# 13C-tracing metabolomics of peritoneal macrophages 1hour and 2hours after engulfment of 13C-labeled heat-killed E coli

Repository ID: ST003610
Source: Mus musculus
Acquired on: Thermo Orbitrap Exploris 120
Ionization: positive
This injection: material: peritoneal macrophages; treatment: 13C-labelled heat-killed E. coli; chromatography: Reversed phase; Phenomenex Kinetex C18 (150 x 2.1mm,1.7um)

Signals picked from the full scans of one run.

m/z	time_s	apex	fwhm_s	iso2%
131.082	173	1.7e5	3	-
142.098	173	1.7e5	3	-
101.108	173	1.6e5	3	-
208.156	173	1.5e5	4	-
154.134	173	1.5e5	3	-
137.082	173	1.3e5	5	-
142.134	173	1.2e5	4	-
193.145	173	1.1e5	5	-
166.097	173	1.0e5	22	-
127.087	173	8.9e4	9	-
119.082	173	8.5e4	4	-
195.160	173	7.4e4	5	-
218.140	173	7.2e4	4	-
123.092	173	6.0e4	4	-
139.123	173	5.9e4	1	-
127.123	173	5.8e4	4	-
232.182	173	7.5e4	3	-
170.092	173	7.6e4	9	-
233.151	173	7.0e4	6	-
165.113	173	4.4e5	3	-
169.145	173	2.9e5	3	-
192.124	173	2.6e5	3	-
179.129	173	2.3e5	3	-
181.145	173	2.0e5	4	-
98.072	173	1.7e5	6	-
180.124	173	1.6e5	4	-
196.156	173	1.5e5	4	-
166.134	173	1.3e5	6	-
365.341	173	1.2e5	3	-
210.171	173	9.9e4	5	-
222.171	173	9.0e4	4	-
130.134	173	7.8e4	4	-
171.160	173	6.2e4	3	-
395.352	174	2.1e5	4	-
482.420	174	2.0e5	31	-
412.379	174	1.4e5	6	-
383.352	174	1.1e5	3	-
467.333	174	8.6e4	5	-
474.364	174	5.9e4	9	-
139.988	174	4.1e5	78	-
